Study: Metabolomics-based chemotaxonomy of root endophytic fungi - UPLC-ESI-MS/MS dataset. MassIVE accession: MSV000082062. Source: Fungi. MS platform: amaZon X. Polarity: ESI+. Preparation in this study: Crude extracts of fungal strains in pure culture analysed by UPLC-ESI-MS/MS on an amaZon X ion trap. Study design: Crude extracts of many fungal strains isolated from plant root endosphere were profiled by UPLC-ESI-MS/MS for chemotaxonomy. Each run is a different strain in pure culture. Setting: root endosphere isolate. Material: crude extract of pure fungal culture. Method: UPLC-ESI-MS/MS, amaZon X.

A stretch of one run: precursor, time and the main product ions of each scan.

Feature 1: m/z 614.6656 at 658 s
220.978 ... 4
270.956 ... 6
271.120 ... 3
315.000 ... 4
316.090 ... 3
327.033 ... 11
370.911 ... 3
414.995 ... 15
415.976 ... 5
452.230 ... 7
509.184 ... 6
531.005 ... 3
538.211 ... 5
553.233 ... 9
596.655 ... 4
597.302 ... 100
598.234 ... 23

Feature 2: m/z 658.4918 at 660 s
199.929 ... 18
301.991 ... 16
309.960 ... 13
314.804 ... 18
315.118 ... 23
321.085 ... 14
324.084 ... 17
332.066 ... 33
334.398 ... 13
336.804 ... 25
352.803 ... 19
355.088 ... 13
372.053 ... 13
389.868 ... 12
402.272 ... 23
403.210 ... 15
408.024 ... 13
410.991 ... 11
459.184 ... 16
475.991 ... 14
486.928 ... 33
488.053 ... 15
512.959 ... 24
515.022 ... 24
539.916 ... 13
570.179 ... 13
572.210 ... 11
574.334 ... 15
574.891 ... 16
576.831 ... 21
635.299 ... 16
639.297 ... 30
640.357 ... 21
641.313 ... 100
641.536 ... 14
642.342 ... 25

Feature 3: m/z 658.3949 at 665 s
227.897 ... 27
292.929 ... 38
316.242 ... 30
390.991 ... 37
413.052 ... 23
413.897 ... 19
414.991 ... 21
415.897 ... 27
427.210 ... 21
432.804 ... 24
440.961 ... 28
442.710 ... 19
450.022 ... 38
452.116 ... 21
456.022 ... 24
461.115 ... 18
461.897 ... 18
487.209 ... 21
489.295 ... 19
491.991 ... 18
499.181 ... 30
517.244 ... 25
547.147 ... 24
575.018 ... 23
576.997 ... 89
577.912 ... 27
578.368 ... 43
593.334 ... 27
596.960 ... 26
598.992 ... 27
605.242 ... 19
614.366 ... 24
629.365 ... 28
639.335 ... 57
640.053 ... 18
641.330 ... 100

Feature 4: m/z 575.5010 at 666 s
169.959 ... 4
236.892 ... 6
238.928 ... 4
252.022 ... 4
283.866 ... 4
308.834 ... 4
314.053 ... 4
376.959 ... 3
411.086 ... 3
412.053 ... 6
412.943 ... 8
419.210 ... 4
446.084 ... 6
455.119 ... 100
456.166 ... 35
458.303 ... 10
493.232 ... 7
495.132 ... 36
496.136 ... 4
556.272 ... 4
558.227 ... 4
558.997 ... 7

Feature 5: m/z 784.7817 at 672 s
340.995 ... 40
428.897 ... 34
462.086 ... 27
468.053 ... 45
504.183 ... 30
509.991 ... 31
522.273 ... 30
525.429 ... 26
528.147 ... 27
529.959 ... 29
542.179 ... 31
561.272 ... 28
603.588 ... 34
611.409 ... 47
612.467 ... 36
613.335 ... 48
619.148 ... 27
625.462 ... 31
639.210 ... 37
669.199 ... 46
699.664 ... 32
701.195 ... 57
702.014 ... 43
702.285 ... 51
702.893 ... 59
703.158 ... 33
721.460 ... 30
722.881 ... 82
739.397 ... 29
747.474 ... 40
749.366 ... 75
766.310 ... 98
766.901 ... 31
767.109 ... 51
782.403 ... 100
782.664 ... 33

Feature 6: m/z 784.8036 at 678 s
262.897 ... 47
290.085 ... 27
309.959 ... 24
341.741 ... 27
388.865 ... 29
467.084 ... 35
504.227 ... 56
505.086 ... 27
506.053 ... 26
516.272 ... 25
522.147 ... 30
529.243 ... 30
534.834 ... 25
551.133 ... 26
635.241 ... 24
641.397 ... 26
662.933 ... 35
665.305 ... 28
670.453 ... 29
679.305 ... 29
696.241 ... 25
700.274 ... 34
700.562 ... 27
701.118 ... 57
701.940 ... 36
703.187 ... 50
703.701 ... 43
723.290 ... 43
752.148 ... 28
764.616 ... 60
765.461 ... 84
765.956 ... 33
766.421 ... 54
767.583 ... 37
768.402 ... 30
782.356 ... 100

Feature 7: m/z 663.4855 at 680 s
409.023 ... 4
477.179 ... 3
495.131 ... 5
523.349 ... 12
543.224 ... 100
544.271 ... 35
545.283 ... 4
546.251 ... 13
549.160 ... 3
551.219 ... 8
552.104 ... 5
559.172 ... 5
574.297 ... 3
581.036 ... 6
581.295 ... 4
583.231 ... 4
599.147 ... 4
604.173 ... 4
607.322 ... 15
616.117 ... 5
627.219 ... 6
644.477 ... 4
645.323 ... 7
647.172 ... 6

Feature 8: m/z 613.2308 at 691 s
220.045 ... 5
235.022 ... 4
262.904 ... 9
306.866 ... 4
319.772 ... 3
333.019 ... 9
356.147 ... 4
362.022 ... 5
371.928 ... 7
397.928 ... 4
411.888 ... 4
460.182 ... 5
461.034 ... 14
463.022 ... 7
464.084 ... 8
465.112 ... 9
466.991 ... 7
475.204 ... 5
489.178 ... 3
508.928 ... 6
511.991 ... 3
530.012 ... 5
530.470 ... 16
531.159 ... 100
532.111 ... 80
532.996 ... 20
553.063 ... 12
555.209 ... 4
568.210 ... 9
577.960 ... 5
582.409 ... 7
584.181 ... 7
593.304 ... 9
594.393 ... 4
596.486 ... 11
597.167 ... 53

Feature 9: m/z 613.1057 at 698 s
188.147 ... 16
269.178 ... 13
277.942 ... 18
284.786 ... 27
285.186 ... 14
306.978 ... 18
317.147 ... 16
322.900 ... 16
332.066 ... 34
332.971 ... 24
333.943 ... 95
371.018 ... 41
375.147 ... 19
395.773 ... 13
415.093 ... 27
440.022 ... 12
465.085 ... 15
469.272 ... 13
490.024 ... 27
495.147 ... 13
497.147 ... 12
531.818 ... 13
532.102 ... 32
533.121 ... 14
545.365 ... 34
567.301 ... 100
568.295 ... 20
569.121 ... 23
576.178 ... 20
593.218 ... 23
593.449 ... 18
594.157 ... 31
594.813 ... 27
595.204 ... 18
596.220 ... 27
597.337 ... 13

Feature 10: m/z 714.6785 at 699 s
313.090 ... 5
433.072 ... 42
434.116 ... 15
435.077 ... 5
623.333 ... 4
640.337 ... 50
641.324 ... 33
642.390 ... 3
695.437 ... 9
695.787 ... 10
696.407 ... 100
697.354 ... 35

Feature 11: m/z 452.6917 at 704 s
172.193 ... 4
184.102 ... 5
310.260 ... 11
312.213 ... 100
313.246 ... 23

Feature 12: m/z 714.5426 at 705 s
254.241 ... 4
309.977 ... 4
313.009 ... 6
325.084 ... 4
336.897 ... 5
366.032 ... 4
377.135 ... 6
400.952 ... 4
430.772 ... 5
433.069 ... 100
434.092 ... 27
435.049 ... 6
557.401 ... 4
598.324 ... 8
599.244 ... 5
616.115 ... 4
623.371 ... 8
627.991 ... 4
633.202 ... 17
640.289 ... 36
641.251 ... 27
650.383 ... 4
666.415 ... 8
669.343 ... 4
670.464 ... 5
671.178 ... 4
676.865 ... 4
689.178 ... 6
694.489 ... 5
694.758 ... 10
695.423 ... 25
696.294 ... 70
696.556 ... 23
697.396 ... 49
698.237 ... 7
706.744 ... 4

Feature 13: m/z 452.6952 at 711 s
172.128 ... 10
184.092 ... 6
310.242 ... 11
311.232 ... 4
312.219 ... 100
313.234 ... 25

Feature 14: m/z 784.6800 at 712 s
246.834 ... 39
278.866 ... 45
310.978 ... 57
452.296 ... 56
498.928 ... 40
501.955 ... 45
503.209 ... 38
505.054 ... 38
514.046 ... 51
529.229 ... 92
538.741 ... 35
570.584 ... 35
598.443 ... 39
599.428 ... 52
610.272 ... 58
631.022 ... 35
661.269 ... 49
699.280 ... 43
700.123 ... 58
701.109 ... 100
702.100 ... 42
703.037 ... 44
720.397 ... 36
722.413 ... 58
729.281 ... 47
736.447 ... 60
738.342 ... 46
748.341 ... 58
753.522 ... 40
765.353 ... 88
766.390 ... 37
767.542 ... 65
768.413 ... 51
782.039 ... 69
782.374 ... 35
782.738 ... 46

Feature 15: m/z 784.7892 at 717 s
306.866 ... 38
323.959 ... 29
360.841 ... 32
399.012 ... 34
441.818 ... 55
453.166 ... 27
466.053 ... 55
470.098 ... 45
473.022 ... 29
501.163 ... 37
522.419 ... 58
531.275 ... 31
554.059 ... 28
605.253 ... 45
613.556 ... 30
614.397 ... 29
626.413 ... 68
670.808 ... 39
683.397 ... 33
697.962 ... 36
699.429 ... 33
700.264 ... 31
701.206 ... 44
701.400 ... 29
702.258 ... 31
717.054 ... 27
722.249 ... 30
736.120 ... 37
737.908 ... 27
747.521 ... 68
750.321 ... 100
764.372 ... 28
766.233 ... 38
766.547 ... 30
767.338 ... 61
782.522 ... 46

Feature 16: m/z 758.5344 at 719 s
308.946 ... 81
345.027 ... 56
346.991 ... 45
372.966 ... 95
383.082 ... 49
394.959 ... 66
400.918 ... 75
406.053 ... 54
415.992 ... 51
427.022 ... 61
434.805 ... 100
443.959 ... 59
471.180 ... 41
477.115 ... 56
497.217 ... 58
501.178 ... 60
560.225 ... 43
563.494 ... 42
575.236 ... 53
627.836 ... 43
633.325 ... 54
643.161 ... 42
658.585 ... 66
666.398 ... 58
670.397 ... 61
675.072 ... 59
677.073 ... 61
688.272 ... 45
712.182 ... 76
713.332 ... 45
738.635 ... 66
739.555 ... 52
740.483 ... 55
741.210 ... 48
741.412 ... 71
742.560 ... 44

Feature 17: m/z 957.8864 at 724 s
296.924 ... 4
310.957 ... 20
311.951 ... 4
410.997 ... 24
411.955 ... 4
425.014 ... 54
426.019 ... 12
467.016 ... 3
483.025 ... 100
484.027 ... 24
485.039 ... 4
497.036 ... 45
498.021 ... 10
527.068 ... 5
555.047 ... 4
569.083 ... 9
669.230 ... 7
783.331 ... 4
939.400 ... 19
940.419 ... 14

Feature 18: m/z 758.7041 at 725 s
283.089 ... 38
284.095 ... 62
397.102 ... 37
459.063 ... 58
496.183 ... 39
502.343 ... 41
503.125 ... 49
504.960 ... 41
515.338 ... 31
529.210 ... 32
531.852 ... 27
547.189 ... 30
559.147 ... 30
599.355 ... 36
604.741 ... 27
611.210 ... 35
614.428 ... 34
629.234 ... 40
640.978 ... 42
659.335 ... 33
662.303 ... 27
663.223 ... 28
675.053 ... 59
676.910 ... 40
683.359 ... 48
695.299 ... 68
700.493 ... 27
713.432 ... 69
716.793 ... 40
727.554 ... 27
739.350 ... 72
740.336 ... 27
741.304 ... 100
741.463 ... 92
742.234 ... 46
757.191 ... 67

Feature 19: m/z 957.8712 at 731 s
296.875 ... 6
310.983 ... 23
311.948 ... 6
410.964 ... 25
411.826 ... 17
414.053 ... 5
424.980 ... 83
425.986 ... 7
483.004 ... 100
484.036 ... 19
485.034 ... 9
485.897 ... 6
496.959 ... 27
498.006 ... 13
511.178 ... 6
527.131 ... 8
527.963 ... 5
554.026 ... 8
569.201 ... 16
576.274 ... 6
623.350 ... 7
629.710 ... 8
637.022 ... 5
669.085 ... 7
669.325 ... 14
784.294 ... 8
846.460 ... 6
867.429 ... 8
897.326 ... 8
912.371 ... 6
920.030 ... 12
921.386 ... 14
939.309 ... 30
940.425 ... 12
941.291 ... 9
941.528 ... 7

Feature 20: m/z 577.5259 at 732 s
495.129 ... 100
496.079 ... 31
497.068 ... 14

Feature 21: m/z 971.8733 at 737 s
311.009 ... 19
425.044 ... 60
426.020 ... 14
467.070 ... 5
497.058 ... 100
498.038 ... 23
527.091 ... 4
569.142 ... 12
683.232 ... 8
684.256 ... 3
797.329 ... 4
953.463 ... 11
954.422 ... 9

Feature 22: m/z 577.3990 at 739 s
307.928 ... 13
320.959 ... 9
340.140 ... 14
350.990 ... 10
366.928 ... 15
375.994 ... 11
419.022 ... 32
430.147 ... 9
440.803 ... 13
447.112 ... 16
449.101 ... 21
459.842 ... 10
477.175 ... 17
489.097 ... 10
493.060 ... 14
494.105 ... 25
495.054 ... 100
496.548 ... 14
497.116 ... 8
513.117 ... 17
518.209 ... 9
524.059 ... 15
530.216 ... 20
534.136 ... 12
534.891 ... 58
535.886 ... 9
536.867 ... 16
539.272 ... 10
541.304 ... 14
544.240 ... 8
558.494 ... 10
559.207 ... 18
559.379 ... 11
560.314 ... 41
561.401 ... 21
575.381 ... 40

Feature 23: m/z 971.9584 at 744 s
310.869 ... 15
424.983 ... 63
425.994 ... 12
426.892 ... 4
427.928 ... 4
467.004 ... 3
468.033 ... 4
497.043 ... 100
497.695 ... 5
498.042 ... 28
527.122 ... 5
551.045 ... 5
569.076 ... 8
683.274 ... 7
684.090 ... 3
797.481 ... 4
857.345 ... 3
953.381 ... 10
953.509 ... 3
953.842 ... 3
954.278 ... 4
955.311 ... 5

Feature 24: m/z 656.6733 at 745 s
285.210 ... 5
319.047 ... 32
374.042 ... 4
375.156 ... 17
401.036 ... 4
402.095 ... 9
424.022 ... 5
443.368 ... 5
451.241 ... 5
470.982 ... 4
481.275 ... 6
486.996 ... 4
489.028 ... 4
505.116 ... 6
509.069 ... 4
541.178 ... 4
572.429 ... 5
572.980 ... 100
573.979 ... 37
575.050 ... 33
583.362 ... 4
587.928 ... 5
595.264 ... 6
598.272 ... 6
609.553 ... 5
610.506 ... 5
611.159 ... 4
612.334 ... 4
614.305 ... 6
619.349 ... 9
620.311 ... 5
637.246 ... 11
638.277 ... 12
639.099 ... 7
639.423 ... 7
640.415 ... 6

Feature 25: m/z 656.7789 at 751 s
307.835 ... 9
310.178 ... 5
319.049 ... 13
336.053 ... 7
344.930 ... 10
353.905 ... 6
375.076 ... 17
414.752 ... 7
429.060 ... 6
471.048 ... 7
481.231 ... 7
491.116 ... 9
514.897 ... 6
531.325 ... 6
539.210 ... 7
557.210 ... 5
572.042 ... 8
572.995 ... 100
574.003 ... 37
574.954 ... 26
583.428 ... 5
588.210 ... 5
595.227 ... 8
599.371 ... 10
599.524 ... 5
610.272 ... 7
610.516 ... 19
621.389 ... 14
637.344 ... 8
637.565 ... 5
638.141 ... 6
639.241 ... 12
640.184 ... 7
640.414 ... 6
645.866 ... 7
655.176 ... 9

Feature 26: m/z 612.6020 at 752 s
234.928 ... 50
253.115 ... 35
282.953 ... 40
292.022 ... 23
315.103 ... 37
330.147 ... 32
334.022 ... 32
352.991 ... 28
358.053 ... 36
366.843 ... 28
369.022 ... 26
407.147 ... 33
413.222 ... 49
414.915 ... 23
419.101 ... 35
425.020 ... 25
435.990 ... 29
438.803 ... 29
442.991 ... 59
451.147 ... 45
495.178 ... 31
511.272 ... 23
528.969 ... 69
529.152 ... 33
539.083 ... 30
556.211 ... 24
565.145 ... 100
567.137 ... 31
567.400 ... 29
569.053 ... 34
573.365 ... 29
574.178 ... 45
579.209 ... 33
593.117 ... 43
593.273 ... 31
595.190 ... 37

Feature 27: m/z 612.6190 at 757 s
240.929 ... 13
255.077 ... 86
256.022 ... 14
283.148 ... 100
293.928 ... 16
296.897 ... 18
307.166 ... 64
311.239 ... 25
313.928 ... 17
315.881 ... 18
330.834 ... 22
339.777 ... 16
355.116 ... 21
356.991 ... 15
370.928 ... 16
415.099 ... 38
422.928 ... 15
426.978 ... 21
429.991 ... 14
431.836 ... 14
444.334 ... 15
445.178 ... 22
455.959 ... 17
480.147 ... 22
497.120 ... 24
529.999 ... 34
531.095 ... 59
539.024 ... 29
541.147 ... 17
555.209 ... 14
567.269 ... 16
569.178 ... 21
570.055 ... 35
577.074 ... 20
593.086 ... 13
597.805 ... 21

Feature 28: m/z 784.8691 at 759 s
246.990 ... 32
434.873 ... 44
443.272 ... 55
447.307 ... 39
463.085 ... 64
503.147 ... 54
504.084 ... 31
527.325 ... 100
529.120 ... 33
530.992 ... 30
542.991 ... 30
555.022 ... 54
577.240 ... 35
613.312 ... 31
627.585 ... 34
636.897 ... 29
643.260 ... 78
647.036 ... 91
667.426 ... 31
693.335 ... 38
701.425 ... 43
703.029 ... 39
718.053 ... 43
721.053 ... 50
723.461 ... 38
724.335 ... 50
727.461 ... 32
739.212 ... 57
741.481 ... 49
763.961 ... 37
765.289 ... 57
765.744 ... 35
767.245 ... 50
767.483 ... 31
768.216 ... 42
771.147 ... 55

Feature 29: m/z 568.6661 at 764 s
255.835 ... 30
282.971 ... 33
283.194 ... 19
300.251 ... 22
311.061 ... 38
314.866 ... 32
332.053 ... 24
341.051 ... 68
341.271 ... 33
342.031 ... 50
358.084 ... 23
370.990 ... 22
382.947 ... 20
385.803 ... 13
388.020 ... 100
389.011 ... 20
400.932 ... 23
417.272 ... 14
424.179 ... 14
435.071 ... 15
438.991 ... 29
491.098 ... 30
497.084 ... 19
507.165 ... 23
507.995 ... 40
508.434 ... 18
524.241 ... 17
525.145 ... 16
535.986 ... 21
538.054 ... 17
549.178 ... 26
550.492 ... 16
550.921 ... 28
552.064 ... 20
553.234 ... 21
562.531 ... 13

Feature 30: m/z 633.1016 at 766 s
250.928 ... 15
265.866 ... 14
319.068 ... 31
323.106 ... 23
333.913 ... 17
336.011 ... 13
352.086 ... 19
355.086 ... 15
375.028 ... 27
377.096 ... 16
448.959 ... 14
461.037 ... 16
478.809 ... 14
479.059 ... 14
487.218 ... 12
489.210 ... 35
499.102 ... 13
502.866 ... 12
517.417 ... 17
549.143 ... 31
562.251 ... 12
569.263 ... 18
569.589 ... 19
573.247 ... 34
595.223 ... 17
598.300 ... 15
599.334 ... 15
601.185 ... 100
602.126 ... 34
603.234 ... 14
613.235 ... 18
614.034 ... 14
614.349 ... 34
615.305 ... 16
616.223 ... 17
631.421 ... 44

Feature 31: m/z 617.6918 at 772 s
174.115 ... 24
248.814 ... 25
266.117 ... 24
280.147 ... 50
290.898 ... 23
317.022 ... 24
318.053 ... 27
360.124 ... 24
366.959 ... 23
375.209 ... 30
379.960 ... 25
410.997 ... 37
430.084 ... 48
445.928 ... 46
447.206 ... 58
457.109 ... 30
459.975 ... 27
464.084 ... 36
487.127 ... 58
488.150 ... 31
500.117 ... 47
533.022 ... 29
535.305 ... 70
551.178 ... 28
552.084 ... 56
558.284 ... 50
567.303 ... 30
570.834 ... 36
571.216 ... 41
571.365 ... 26
580.085 ... 27
581.408 ... 37
582.251 ... 49
583.241 ... 34
598.304 ... 34
599.286 ... 100

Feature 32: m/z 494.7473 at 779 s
242.091 ... 4
267.988 ... 3
268.235 ... 7
270.176 ... 100
271.214 ... 19
272.182 ... 5
283.023 ... 3
298.180 ... 12
477.180 ... 5

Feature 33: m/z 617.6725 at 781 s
313.334 ... 51
318.267 ... 85
320.137 ... 45
327.085 ... 31
335.300 ... 43
336.334 ... 34
337.086 ... 41
360.994 ... 59
362.075 ... 33
377.173 ... 32
382.991 ... 35
384.056 ... 47
406.084 ... 35
449.022 ... 38
454.866 ... 38
470.178 ... 68
497.358 ... 35
499.103 ... 33
500.491 ... 34
517.258 ... 55
518.303 ... 34
535.092 ... 97
536.079 ... 57
537.106 ... 88
537.401 ... 31
539.272 ... 33
543.313 ... 42
558.678 ... 36
560.587 ... 58
571.302 ... 90
572.430 ... 85
573.354 ... 57
580.678 ... 34
599.319 ... 100
600.408 ... 69
601.354 ... 57

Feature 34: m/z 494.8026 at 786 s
182.896 ... 3
226.053 ... 8
240.116 ... 8
242.135 ... 5
270.011 ... 100
270.197 ... 91
271.216 ... 27
272.176 ... 3
273.117 ... 9
274.771 ... 6
277.053 ... 7
284.897 ... 6
297.959 ... 11
298.183 ... 12
299.147 ... 8
311.022 ... 19
339.085 ... 5
354.240 ... 14
356.209 ... 5
411.084 ... 14
435.865 ... 13
448.983 ... 22
449.307 ... 6
450.178 ... 15
475.241 ... 16
475.566 ... 5
477.152 ... 25

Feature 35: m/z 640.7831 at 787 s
226.928 ... 6
255.038 ... 5
279.034 ... 4
283.160 ... 100
284.128 ... 17
286.046 ... 5
383.076 ... 8
384.084 ... 4
412.928 ... 5
423.084 ... 4
440.213 ... 6
441.053 ... 3
464.179 ... 3
474.930 ... 11
487.117 ... 9
500.127 ... 5
523.052 ... 7
542.210 ... 5
551.241 ... 6
557.200 ... 11
557.868 ... 7
558.284 ... 5
559.070 ... 8
576.460 ... 4
580.214 ... 4
581.148 ... 7
585.178 ... 5
593.303 ... 6
597.381 ... 10
603.158 ... 5
605.372 ... 5
607.178 ... 3
614.375 ... 4
621.402 ... 5
622.741 ... 4
624.574 ... 6

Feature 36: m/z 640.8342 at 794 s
186.803 ... 29
224.116 ... 46
254.990 ... 27
277.053 ... 21
283.101 ... 100
284.153 ... 86
311.116 ... 28
311.998 ... 32
323.116 ... 37
327.834 ... 28
347.011 ... 22
371.147 ... 22
420.866 ... 20
452.966 ... 26
466.959 ... 32
480.115 ... 23
490.241 ... 23
491.163 ... 36
499.151 ... 46
500.306 ... 20
503.094 ... 41
522.053 ... 29
524.397 ... 61
525.198 ... 22
536.400 ... 38
549.366 ... 43
557.151 ... 77
558.835 ... 31
581.303 ... 26
593.116 ... 38
595.085 ... 32
597.332 ... 19
621.476 ... 79
623.287 ... 65
623.763 ... 38
639.258 ... 64

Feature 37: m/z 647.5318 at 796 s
234.945 ... 36
290.911 ... 39
328.954 ... 18
336.835 ... 13
349.897 ... 12
355.053 ... 11
382.991 ... 11
384.954 ... 80
385.772 ... 15
391.928 ... 17
392.897 ... 12
400.147 ... 14
403.022 ... 18
424.991 ... 19
440.985 ... 100
441.123 ... 41
442.083 ... 32
461.115 ... 15
476.267 ... 14
530.147 ... 17
535.147 ... 15
564.000 ... 23
565.009 ... 37
565.302 ... 19
566.290 ... 30
587.415 ... 12
589.272 ... 14
591.156 ... 29
592.287 ... 16
593.022 ... 15
593.294 ... 19
600.209 ... 22
601.233 ... 28
603.343 ... 26
629.462 ... 11
645.397 ... 21

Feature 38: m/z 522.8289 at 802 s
154.959 ... 3
268.036 ... 5
270.150 ... 90
271.091 ... 4
271.276 ... 6
295.959 ... 4
297.270 ... 4
298.182 ... 100
299.129 ... 16
324.085 ... 5
441.178 ... 3
441.956 ... 5
451.178 ... 4
461.168 ... 5

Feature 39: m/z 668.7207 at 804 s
223.053 ... 5
283.140 ... 92
284.027 ... 5
284.326 ... 13
284.961 ... 6
286.974 ... 7
311.148 ... 100
312.065 ... 29
315.303 ... 5
396.897 ... 5
399.020 ... 9
406.209 ... 5
418.991 ... 6
446.178 ... 7
446.928 ... 8
463.022 ... 12
463.199 ... 7
474.991 ... 6
478.156 ... 7
481.147 ... 5
484.084 ... 5
505.054 ... 10
509.084 ... 4
513.149 ... 5
516.085 ... 8
523.398 ... 4
552.165 ... 5
564.147 ... 6
585.115 ... 4
586.959 ... 4
611.259 ... 4
623.366 ... 5
631.361 ... 5
633.419 ... 28
650.299 ... 4
653.273 ... 4

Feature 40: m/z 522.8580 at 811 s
209.928 ... 4
211.240 ... 4
221.834 ... 13
248.959 ... 4
265.052 ... 5
268.186 ... 5
270.201 ... 81
270.995 ... 7
282.901 ... 6
284.053 ... 4
298.169 ... 100
299.247 ... 20
300.084 ... 13
323.897 ... 5
326.747 ... 6
338.865 ... 5
340.022 ... 4
384.054 ... 4
394.334 ... 3
408.272 ... 7
410.084 ... 4
420.084 ... 7
439.053 ... 3
440.958 ... 14
441.866 ... 8
449.022 ... 5
461.178 ... 3
462.022 ... 9
462.266 ... 3
462.959 ... 5
463.151 ... 5
464.084 ... 3
476.085 ... 6
477.178 ... 11
506.209 ... 13
507.073 ... 13
